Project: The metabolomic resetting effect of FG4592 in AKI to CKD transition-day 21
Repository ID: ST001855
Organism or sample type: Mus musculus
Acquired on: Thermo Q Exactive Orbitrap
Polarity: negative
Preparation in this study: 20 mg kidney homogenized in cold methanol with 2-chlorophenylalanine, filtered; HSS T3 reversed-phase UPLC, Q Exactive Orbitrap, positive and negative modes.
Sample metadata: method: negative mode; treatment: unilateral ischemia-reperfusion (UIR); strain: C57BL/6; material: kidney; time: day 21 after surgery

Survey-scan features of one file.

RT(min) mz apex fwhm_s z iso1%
12.18 528.199 3.1e4 4 - -
12.18 351.103 3.0e4 14 - -
12.18 786.530 2.8e4 6 - -
12.19 136.998 5.9e5 16 - -
12.19 390.233 4.7e4 5 - -
12.19 208.082 4.0e4 9 - -
12.19 162.030 3.8e4 37 - -
12.19 192.037 3.1e4 13 - -
12.20 590.250 2.7e5 4 2 69
12.20 331.978 1.9e5 5 - -
12.20 449.182 4.1e4 5 - -
12.20 196.061 2.9e4 5 - -
12.20 163.003 2.7e4 4 - -
12.21 733.400 1.6e5 4 1 59
12.21 528.310 1.4e5 36 - -
12.21 632.266 6.8e4 9 - -
12.21 352.894 5.2e4 2 - -
12.21 163.024 3.8e4 17 - -
12.21 143.927 3.3e4 3 - -
12.21 208.054 2.9e4 4 - -
12.23 348.900 5.3e4 3 - -
12.23 263.166 3.7e4 2 - -
12.23 125.042 3.3e4 18 - -
12.23 127.002 3.0e4 12 - -
12.23 353.980 3.4e5 6 - -
12.23 350.897 7.1e4 3 - -
12.23 125.899 6.6e4 13 - -
12.23 360.219 6.1e4 4 - -
12.23 180.029 3.6e4 23 - -
12.23 227.165 3.5e4 18 - -
12.23 180.841 3.4e4 3 - -
12.23 419.211 3.3e4 14 - -
12.24 117.018 3.5e5 135 - -
12.24 144.065 2.6e5 322 - -
12.24 130.050 2.5e5 128 - -
12.24 685.277 2.0e5 4 1 39
12.24 201.905 1.0e5 57 - -
12.24 229.181 1.0e5 27 - -
12.24 120.895 8.0e4 43 - -
12.24 118.931 5.0e4 42 - -
12.24 896.445 4.0e4 8 - -
12.24 180.059 3.0e4 22 - -
12.24 134.023 2.9e4 8 - -
12.26 310.988 1.6e5 6 - -
12.26 299.259 1.0e5 28 - -
12.26 206.082 4.7e4 17 - -
12.26 145.998 4.3e4 13 - -
12.26 269.088 2.9e4 4 - -
12.27 134.888 6.4e4 14 - -
12.27 160.060 6.1e4 222 - -
12.27 152.045 4.2e4 13 - -
12.27 213.025 3.6e4 8 - -
12.28 291.161 1.4e5 6 - -
12.28 125.899 7.6e4 3 - -
12.30 163.050 4.0e4 4 - -
12.30 127.896 3.7e4 5 - -
12.30 353.180 3.7e4 7 - -
12.30 289.068 3.1e4 5 - -
12.30 578.219 3.0e4 16 - -
12.30 154.013 2.7e4 7 - -
12.31 500.058 1.0e5 43 - -
12.31 917.522 8.0e4 4 - -
12.31 396.251 4.4e4 14 - -
12.31 546.282 3.5e4 32 - -
12.31 241.144 3.3e4 9 - -
12.31 133.922 2.8e4 12 - -
12.32 251.132 5.9e4 3 - -
12.32 138.028 3.8e4 20 - -
12.32 157.013 2.9e4 5 - -
12.32 189.030 2.7e4 5 - -
12.33 249.149 3.7e5 4 1 22
12.33 452.279 1.1e5 64 - -
12.33 212.999 5.5e4 80 - -
12.35 263.165 1.5e5 4 - -
12.35 545.320 1.2e5 3 - -
12.35 111.007 5.4e4 102 - -
12.35 180.841 3.8e4 9 - -
12.35 778.382 3.3e4 9 - -
12.36 142.923 3.4e5 25 - -
12.36 223.133 7.3e4 6 - -
12.36 148.905 6.1e4 17 - -
12.36 165.029 4.9e4 61 - -
12.36 588.239 4.8e4 9 - -
12.36 210.077 4.0e4 21 - -
12.36 109.039 3.9e4 17 - -
12.36 295.104 3.9e4 8 - -
12.36 671.467 3.6e4 11 - -
12.36 269.140 3.5e4 11 - -
12.36 257.077 3.5e4 12 - -
12.37 132.899 4.6e5 19 - -
12.37 122.023 4.3e5 17 - -
12.37 564.332 6.7e4 53 - -
12.37 150.000 6.0e4 19 - -
12.37 233.154 5.5e4 20 - -
12.37 424.238 5.4e4 45 - -
12.37 474.039 4.5e4 26 - -
12.37 120.019 3.7e4 7 - -
12.37 194.082 3.3e4 8 - -
12.38 377.070 3.5e5 6 1 17
12.38 479.298 2.8e5 30 - -
12.38 335.223 2.2e5 6 1 27
12.38 395.248 2.1e5 13 - -
12.38 852.419 1.6e5 6 1 45
12.38 189.041 5.2e4 71 - -
12.38 345.132 4.5e4 5 - -
12.38 183.075 4.0e4 21 - -
12.38 305.097 2.7e4 17 - -
12.41 113.023 1.8e5 501 - -
12.41 552.368 8.1e4 76 - -
12.41 185.081 6.9e4 349 - -
12.41 141.018 5.8e4 81 - -
12.41 112.039 4.2e4 12 - -
12.43 115.039 1.2e5 586 - -
12.43 751.335 8.2e4 6 - -
12.43 277.181 5.0e4 6 - -
12.43 169.061 4.0e4 45 - -
12.43 256.077 3.6e4 16 - -
12.43 145.097 3.3e4 8 - -
12.45 333.207 3.3e5 7 1 25
12.45 396.203 1.0e5 10 - -
12.45 315.197 8.6e4 5 - -
12.47 529.314 4.5e4 40 - -
12.47 588.331 3.7e4 20 - -
12.47 553.371 3.3e4 22 - -
12.50 484.304 4.7e5 5 - -
12.50 590.347 2.4e5 18 1 35
12.50 195.138 2.1e5 8 - -
12.50 215.051 1.9e5 7 - -
12.50 521.233 1.7e5 5 - -
12.50 241.181 7.4e4 23 - -
12.50 156.029 4.0e4 40 - -
12.50 305.249 3.2e4 15 - -
12.50 185.092 2.8e4 17 - -
12.50 181.062 2.6e4 13 - -
12.52 614.347 4.9e4 18 - -
12.52 166.993 2.6e4 25 - -
12.54 297.047 6.5e5 4 - -
12.54 305.225 3.8e5 6 - -
12.54 439.154 3.5e5 4 - -
12.54 142.923 3.3e5 17 - -
12.54 338.982 2.8e5 6 - -
12.54 473.038 1.1e5 42 - -
12.54 349.203 1.1e5 6 - -
12.54 199.804 9.8e4 29 - -
12.54 475.036 8.4e4 36 - -
12.54 139.002 5.8e4 82 - -
12.54 199.097 4.7e4 27 - -
12.54 502.057 3.2e4 12 - -
12.54 208.097 3.1e4 21 - -
12.57 249.150 2.1e5 7 - -
12.57 135.049 6.0e4 100 - -
12.57 501.057 5.7e4 25 - -
12.57 200.949 4.6e4 26 - -
12.57 167.045 4.1e4 39 - -
12.57 136.014 4.0e4 16 - -
12.57 122.031 4.0e4 37 - -
12.59 328.195 5.3e5 6 - -
12.59 125.899 6.3e4 21 - -
12.59 241.217 5.8e4 19 - -
12.59 424.077 5.4e4 30 - -
12.59 504.272 4.4e4 12 - -
12.59 178.843 4.2e4 26 - -
12.62 195.810 1.4e5 25 - -
12.62 516.086 1.4e5 28 - -
12.62 575.053 1.1e5 32 - -
12.62 751.335 1.1e5 6 - -
12.62 146.907 8.9e4 77 - -
12.62 205.086 7.0e4 20 - -
12.62 396.061 6.9e4 44 - -
12.62 533.005 5.7e4 25 - -
12.62 180.841 3.5e4 24 - -
12.64 166.050 3.4e5 6 - -
12.64 162.048 6.0e4 62 - -
12.64 482.047 4.9e4 40 - -
12.64 126.928 4.8e4 72 - -
12.64 649.266 4.6e4 7 - -
12.64 200.092 3.7e4 17 - -
12.64 148.905 3.4e4 15 - -
12.64 127.896 3.3e4 15 - -
12.66 132.866 3.0e5 21 - -
12.66 197.807 1.8e5 33 - -
12.66 153.867 1.6e5 34 - -
12.66 163.907 1.1e5 9 - -
12.66 155.864 1.0e5 27 - -
12.66 136.862 9.3e4 48 - -
12.66 577.050 6.6e4 17 - -
12.66 429.174 5.5e4 25 - -
12.66 134.889 5.1e4 7 - -
12.66 165.905 4.6e4 16 - -
12.66 174.055 4.3e4 24 - -
12.66 180.029 4.2e4 19 - -
12.66 206.082 4.2e4 16 - -
12.66 116.933 3.9e4 39 - -
12.66 527.319 3.7e4 16 - -
12.69 114.055 6.6e5 36 - -
12.69 689.308 2.4e5 7 - -
12.69 124.003 1.5e5 126 - -
12.69 586.328 5.4e4 43 - -
12.69 286.081 4.2e4 31 - -
12.69 602.071 3.9e4 30 - -
12.69 109.028 3.9e4 9 - -
12.69 441.102 3.3e4 12 - -
12.69 145.097 3.3e4 18 - -
12.71 297.047 2.5e5 8 - -
12.71 367.216 1.9e5 8 - -
12.71 407.248 1.2e5 83 - -
12.71 92.673 9.7e4 9 - -
12.71 518.084 7.3e4 24 - -
12.71 544.102 5.9e4 32 - -
12.71 512.337 5.8e4 15 - -
12.71 387.115 4.3e4 52 - -
12.71 576.053 4.1e4 32 - -
12.71 132.055 3.9e4 30 - -
12.74 311.223 2.3e5 15 - -
12.74 95.023 1.1e5 43 - -
12.74 125.898 8.4e4 14 - -
12.74 525.095 4.4e4 22 - -
12.76 779.366 5.8e5 6 1 38
12.76 124.039 3.5e5 121 - -
12.76 677.309 1.5e5 9 - -
12.76 366.247 5.0e4 25 - -
12.76 554.337 4.4e4 8 - -
12.76 465.057 4.3e4 25 - -
12.76 152.045 3.7e4 16 - -
12.79 375.175 2.7e5 8 - -
12.79 313.239 1.2e5 8 - -
12.79 550.352 1.0e5 16 - -
12.79 150.055 7.6e4 38 - -
12.79 457.025 4.9e4 37 - -
12.79 291.197 4.8e4 9 - -
12.79 195.999 3.7e4 8 - -
12.82 277.181 1.4e5 9 - -
12.82 159.029 1.1e5 136 - -
12.82 536.209 6.7e4 26 - -
12.82 598.290 5.7e4 16 - -
12.82 312.227 5.3e4 11 - -
12.82 109.039 5.3e4 20 - -
12.84 530.302 4.4e5 14 1 25
12.84 122.023 4.2e5 97 - -
12.84 608.319 3.6e5 16 1 29
12.84 423.327 3.4e5 51 1 34
12.84 557.321 2.3e5 17 - -
12.84 612.261 1.5e5 19 1 36
12.84 676.310 1.0e5 9 - -
12.84 275.169 1.0e5 8 - -
12.84 135.084 7.3e4 12 - -
12.84 598.374 6.8e4 14 - -
12.84 158.045 5.3e4 39 - -
12.84 811.533 5.1e4 21 - -
12.84 157.900 4.8e4 28 - -
12.87 118.049 5.2e5 99 - -
12.87 300.255 6.6e4 11 - -
12.87 505.258 6.5e4 9 - -
12.87 138.029 5.4e4 54 - -
12.87 309.208 5.1e4 16 - -
12.90 595.290 5.3e5 8 - -
12.90 125.034 3.4e5 163 - -
12.90 447.166 1.3e5 5 - -
12.90 540.366 1.2e5 16 - -
12.90 524.279 9.3e4 6 - -
12.90 526.352 6.8e4 35 - -
12.90 178.086 5.9e4 65 - -
12.90 162.030 5.1e4 17 - -
12.92 663.486 8.4e4 12 - -
12.92 349.203 7.3e4 6 - -
12.92 145.998 4.5e4 22 - -
12.95 191.107 2.3e5 9 - -
12.95 199.035 5.9e4 19 - -
12.97 491.229 3.9e5 6 - -
12.97 361.239 1.7e5 6 - -
12.97 150.000 7.0e4 30 - -
12.97 329.092 7.0e4 12 - -
12.97 112.002 5.5e4 27 - -
12.97 83.023 5.1e4 9 - -
12.97 165.066 5.1e4 15 - -
13.00 132.899 5.1e5 20 - -
13.00 121.028 4.0e5 145 - -
13.00 345.158 3.5e5 8 - -
13.00 160.934 3.4e5 37 - -
13.00 191.034 2.5e5 716 - -
13.00 616.362 1.1e5 12 - -
13.00 255.197 7.9e4 17 - -
13.00 560.381 6.7e4 9 - -
13.00 249.150 5.3e4 21 - -
13.00 153.054 4.6e4 51 - -
13.02 121.998 5.2e5 86 - -
13.02 621.305 4.9e5 6 1 29
13.02 139.014 1.3e5 109 - -
13.02 423.243 8.7e4 9 - -
13.02 114.018 8.4e4 11 - -
13.02 98.023 7.7e4 22 - -
13.02 167.836 7.7e4 6 - -
13.02 527.319 6.4e4 26 - -
13.02 169.833 6.2e4 8 - -
13.02 825.548 5.3e4 12 - -
13.02 148.039 3.5e4 49 - -
13.05 344.136 6.6e5 6 - -
13.05 613.433 3.1e5 5 - -
13.05 382.234 2.7e5 23 - -
13.05 92.672 1.4e5 9 - -
13.05 677.297 1.1e5 15 - -
13.05 401.291 7.9e4 17 - -
13.05 556.363 6.6e4 8 - -
13.05 329.234 5.1e4 14 - -
13.05 836.545 4.3e4 11 - -
13.07 215.009 6.0e5 251 - -
13.07 437.275 2.4e5 20 1 36
13.07 458.238 2.4e5 6 - -
13.07 144.044 2.3e5 227 - -
13.07 123.007 1.2e5 212 - -
13.07 418.246 8.3e4 17 - -
13.07 238.913 8.1e4 12 - -
13.07 190.014 7.9e4 28 - -
13.07 353.980 6.5e4 17 - -
13.07 858.680 6.4e4 8 - -
13.07 115.943 5.3e4 15 - -
13.07 128.036 3.0e4 14 - -
13.10 655.199 6.1e5 9 - -
13.10 607.199 3.2e5 9 - -
13.10 180.066 1.1e5 40 - -
13.10 118.040 7.4e4 66 - -
13.10 146.045 5.4e4 26 - -
13.10 886.553 5.2e4 23 - -
13.12 631.199 1.8e5 8 - -
13.12 379.209 1.7e5 22 - -
13.12 396.224 1.7e5 17 - -
13.12 303.197 7.0e4 11 - -
13.12 379.202 6.4e4 17 - -
13.12 94.809 5.8e4 17 - -
13.15 464.315 4.6e5 48 1 33
13.15 371.202 2.9e5 21 - -
13.15 379.214 1.6e5 17 - -
13.15 293.213 1.3e5 6 - -
13.15 92.673 1.1e5 5 - -
13.15 267.197 1.0e5 6 - -
13.15 159.938 7.9e4 41 - -
13.15 291.197 5.7e4 14 - -
13.18 207.138 6.2e5 11 1 15
13.18 438.299 2.0e5 17 - -
13.18 515.124 9.3e4 14 - -
13.18 584.358 9.2e4 9 - -
13.18 305.249 6.8e4 8 - -
13.18 519.176 5.6e4 9 - -
13.18 673.481 5.2e4 29 - -
13.18 201.112 4.4e4 17 - -
13.20 165.074 1.9e5 138 - -
13.20 359.224 1.4e5 29 - -
13.20 481.237 1.2e5 6 - -
13.20 216.853 6.5e4 25 - -
13.20 94.979 6.2e4 39 - -
13.20 169.014 6.1e4 18 - -
13.23 286.185 1.5e5 9 - -
13.23 221.081 8.7e4 43 - -
13.23 196.984 5.2e4 18 - -
13.25 458.240 2.3e5 6 - -
13.25 486.148 8.8e4 17 - -
13.25 504.310 8.2e4 17 - -
13.25 155.045 7.6e4 67 - -
13.25 118.964 6.1e4 11 - -
13.25 154.946 5.6e4 41 - -
13.25 134.864 5.5e4 9 - -
13.28 287.045 2.0e5 75 - -
13.28 104.034 1.9e5 245 - -
13.28 459.291 1.9e5 25 - -
13.28 134.888 1.3e5 29 - -
13.28 120.895 9.1e4 26 - -
13.28 152.885 8.2e4 15 - -
13.28 562.225 6.2e4 9 - -
13.28 672.470 5.7e4 11 - -
13.28 165.029 5.3e4 17 - -
13.28 124.014 5.0e4 14 - -
13.30 572.300 4.7e5 5 - -
13.30 100.932 4.5e5 51 - -
13.30 243.196 2.6e5 6 - -
13.30 466.294 2.2e5 12 - -
13.30 432.223 1.9e5 9 - -
13.30 405.232 1.6e5 90 - -
13.30 642.363 1.3e5 26 - -
13.30 577.050 1.1e5 14 - -
13.30 433.237 1.1e5 15 - -
13.30 485.093 9.1e4 9 - -
13.30 576.053 6.8e4 12 - -
13.30 225.113 3.4e4 12 - -
13.33 395.061 6.2e5 9 1 28
13.33 422.080 3.8e5 76 1 25
13.33 126.018 3.6e5 51 - -
13.33 542.105 3.6e5 25 1 36
13.33 96.008 2.0e5 203 - -
13.33 309.207 1.9e5 8 - -
13.33 134.898 1.7e5 17 - -
13.33 501.056 9.3e4 19 - -
13.33 218.103 7.8e4 23 - -
13.33 110.034 6.5e4 61 - -
13.36 269.213 6.2e5 6 - -
13.36 277.181 6.1e5 11 - -
13.36 313.239 3.2e5 8 - -
13.36 533.289 2.4e5 11 - -
13.36 93.008 2.3e5 68 - -
13.36 455.028 1.8e5 12 - -
13.36 457.025 9.8e4 23 - -
